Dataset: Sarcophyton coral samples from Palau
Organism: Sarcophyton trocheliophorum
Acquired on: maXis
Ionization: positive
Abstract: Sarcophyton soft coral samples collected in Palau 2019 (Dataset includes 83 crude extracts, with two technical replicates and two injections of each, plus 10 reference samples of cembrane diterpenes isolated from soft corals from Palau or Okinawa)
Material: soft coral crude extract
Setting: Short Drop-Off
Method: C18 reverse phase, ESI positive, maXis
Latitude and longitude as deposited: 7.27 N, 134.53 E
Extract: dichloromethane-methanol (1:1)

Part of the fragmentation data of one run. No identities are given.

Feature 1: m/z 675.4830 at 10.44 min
strong (>30%): 673.540 675.483
medium (5-30%): 147.092 161.109 381.343 563.355
weak (<5%): 107.055 109.069 119.057 121.072 133.074 135.091 149.107 159.093 163.124 173.109 175.125 187.125 201.145 203.162 210.166 215.162 229.181 243.195 255.201 271.229 293.196 297.246 375.244 382.345 416.257 417.305 451.222 564.357 645.546 672.543

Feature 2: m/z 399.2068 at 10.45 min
strong (>30%): 399.205
weak (<5%): 339.182 341.198 396.428 397.194

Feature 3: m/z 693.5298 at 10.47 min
strong (>30%): 693.530
weak (<5%): 123.087 161.109 186.128 226.157 317.240 335.247 411.263 412.267 633.541 651.474 690.545 691.450 691.538

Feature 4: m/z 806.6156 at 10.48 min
strong (>30%): 806.616
weak (<5%): 184.055 802.617 803.616 804.618

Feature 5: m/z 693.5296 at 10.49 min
strong (>30%): 693.529
weak (<5%): 353.222 411.265 412.268 651.484 690.546

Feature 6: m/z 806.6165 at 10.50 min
strong (>30%): 806.616
weak (<5%): 803.629 804.640

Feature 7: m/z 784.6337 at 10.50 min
strong (>30%): 276.255 586.554
medium (5-30%): 259.226 277.257 294.266 328.309 366.327 424.371 587.560 588.572 604.566 605.570 766.622 767.627
weak (<5%): 95.054 96.048 133.074 135.090 184.052 247.224 260.231 264.256 278.262 310.297 329.313 394.362 406.361 425.373 574.559 589.576

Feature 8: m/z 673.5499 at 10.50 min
strong (>30%): 135.088 147.090 159.092 161.108 175.126 203.158 210.167 228.179 323.281 381.344
medium (5-30%): 95.054 109.071 123.089 133.072 145.074 149.108 163.124 173.110 177.140 189.142 201.146 215.160 229.181 233.210 255.194 257.208 293.196 297.246 311.260 382.344 383.356 670.504 670.540 670.580 671.522 671.549

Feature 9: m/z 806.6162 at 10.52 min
strong (>30%): 806.616
weak (<5%): 128.117 161.110 224.183 376.310 644.561 802.622 803.630 804.619

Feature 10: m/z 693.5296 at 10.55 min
strong (>30%): 693.530
weak (<5%): 128.116 137.105 147.091 149.069 161.108 215.159 224.182 229.183 273.174 291.184 317.161 335.248 359.217 361.263 366.160 369.213 370.344 376.301 383.358 384.369 389.289 411.263 412.267 494.492 560.502 573.522 630.556 652.489 675.582 690.508 690.555 691.398 691.458 691.523 691.642

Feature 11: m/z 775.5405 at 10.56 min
strong (>30%): 731.501 775.537
medium (5-30%): 120.939 163.985 184.051 267.070 307.284 463.218 633.523 634.523 663.411 732.500 733.510 772.577 772.623 773.581 773.629
weak (<5%): 95.055 121.073 135.089 161.108 203.161 221.062 255.192 265.054 285.085 347.250 365.261 383.356 409.376 445.266 611.539 665.432 705.541 717.536 771.622

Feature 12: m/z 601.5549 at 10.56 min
strong (>30%): 179.121 601.556
medium (5-30%): 359.285 377.295 599.458
weak (<5%): 71.049 93.038 95.052 109.070 121.071 123.054 149.070 149.111 157.078 177.107 177.139 180.125 190.149 193.137 286.197 289.235 303.219 309.234 321.231 331.254 331.290 343.215 349.262 350.266 378.297 531.434 535.423 545.494 580.564 598.587 599.522

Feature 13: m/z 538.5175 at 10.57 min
strong (>30%): 264.253
medium (5-30%): 252.252 265.257 282.265
weak (<5%): 256.249 266.260 283.268 536.609

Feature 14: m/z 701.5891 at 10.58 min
strong (>30%): 83.052 97.070 109.070 161.108 203.159 255.195 311.260 319.173 357.232 409.374 641.513 699.539
medium (5-30%): 95.053 119.057 121.072 123.088 135.088 147.091 149.105 159.095 163.124 173.109 177.143 187.126 201.144 215.160 229.177 256.199 257.209 293.195 297.243 312.264 317.160 410.381 642.512 698.525

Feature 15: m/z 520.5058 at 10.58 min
strong (>30%): 264.253
medium (5-30%): 252.253 265.257 282.266
weak (<5%): 253.257 266.263 283.268 518.454

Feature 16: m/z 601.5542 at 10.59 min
strong (>30%): 179.121 601.555
medium (5-30%): 359.285 377.296 378.298 599.466
weak (<5%): 95.053 97.071 107.055 123.051 133.074 149.108 159.092 163.089 163.124 180.124 189.138 193.138 282.268 289.240 293.198 316.248 317.256 321.232 331.253 333.266 343.213 345.235 349.268 360.288 376.291 545.496 598.483 598.565 599.398 599.539

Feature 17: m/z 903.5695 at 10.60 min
strong (>30%): 538.255 565.242 625.266 626.269 885.560 903.568
medium (5-30%): 503.242 521.252 537.248 539.259 566.247 581.272 606.251 607.255 608.258 624.257 627.271 886.562 887.565
weak (<5%): 504.242 522.251 540.259 567.254 582.278 799.565 800.565 816.558

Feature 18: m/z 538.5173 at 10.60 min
strong (>30%): 264.253
medium (5-30%): 252.253 265.257 282.265 536.610
weak (<5%): 266.257 283.269 520.506

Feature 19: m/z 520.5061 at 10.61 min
strong (>30%): 264.254
medium (5-30%): 97.070 135.089 137.029 145.072 169.062 264.218 265.256 268.287 280.247 282.269 293.119 355.174 500.479 502.496 517.251 517.369 518.376 518.471
weak (<5%): 82.036 119.059 123.013 124.055 155.089 166.108 407.198 517.303

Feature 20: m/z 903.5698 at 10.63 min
strong (>30%): 538.253 625.266 626.268 903.569
medium (5-30%): 503.242 504.246 521.250 537.249 539.258 565.242 566.248 581.274 606.253 607.254 608.257 624.257 627.274 885.556 886.565 887.566
weak (<5%): 505.241 540.266 547.231 567.240 582.283 799.566

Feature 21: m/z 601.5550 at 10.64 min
strong (>30%): 601.554
medium (5-30%): 179.121 331.255 349.263 359.283 377.298 535.429
weak (<5%): 71.048 99.048 123.053 133.074 159.093 161.110 180.124 191.009 193.136 293.197 309.239 316.249 317.258 321.235 332.258 347.185 350.272 360.289 378.300 536.435 545.502 580.559 583.543 598.456 598.573 599.409 599.471 599.534 599.583

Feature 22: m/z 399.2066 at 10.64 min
strong (>30%): 399.205
medium (5-30%): 339.181
weak (<5%): 171.094 209.057 213.142 353.161 397.208 397.320

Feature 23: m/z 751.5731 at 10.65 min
strong (>30%): 751.573
medium (5-30%): 361.264
weak (<5%): 129.026 135.089 203.159 269.215 294.301 307.285 308.290 330.268 347.209 362.265 375.236 383.360 392.287 469.306 470.310 611.537 748.617 749.629

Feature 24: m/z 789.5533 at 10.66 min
strong (>30%): 789.553
medium (5-30%): 279.071 297.084 617.404 729.532 730.531 786.591 787.591
weak (<5%): 161.075 184.050 207.082 210.164 217.068 224.182 233.061 235.078 261.061 280.074 298.084 299.089 353.149 403.272 505.270 506.282 565.302 618.405 673.468 674.459 675.464 677.425 678.427 679.439 731.534 786.062

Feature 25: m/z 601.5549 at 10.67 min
strong (>30%): 601.555
medium (5-30%): 179.121 180.125 331.251 349.265 359.285 377.295 599.462
weak (<5%): 81.037 95.051 119.056 121.075 123.051 131.058 133.075 161.109 167.118 193.138 237.091 289.247 293.193 316.252 317.257 321.231 332.253 333.254 350.268 360.293 378.299 535.432 545.485 546.498 581.568 598.571 599.530 599.574

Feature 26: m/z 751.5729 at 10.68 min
strong (>30%): 751.573
weak (<5%): 203.159 361.263 362.266 392.284 469.309 470.311 709.522

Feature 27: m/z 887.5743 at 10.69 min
strong (>30%): 591.259 592.262 609.270
medium (5-30%): 531.238 549.247 559.234 593.266 608.261 610.274 611.275 869.563 870.566 884.630 887.573
weak (<5%): 532.238 548.239 550.250 560.234 590.252 607.252 871.568 885.556 885.625

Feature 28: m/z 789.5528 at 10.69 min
strong (>30%): 789.553
medium (5-30%): 279.072 297.084 677.428 729.533 786.591 787.593
weak (<5%): 184.050 189.072 205.067 207.082 208.086 217.068 233.063 235.078 251.075 261.059 280.077 281.080 298.089 305.156 317.160 353.153 354.153 505.274 561.337 617.403 618.403 673.467 674.462 675.464 678.430 730.533 731.534 785.580

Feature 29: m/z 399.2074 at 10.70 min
strong (>30%): 399.207
weak (<5%): 207.085 225.097 339.190 397.186

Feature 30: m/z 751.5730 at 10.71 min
strong (>30%): 751.573
weak (<5%): 203.164 294.304 307.288 347.210 361.265 362.270 383.358 392.286 393.291 469.308 470.309 597.448 685.543 709.527 749.579
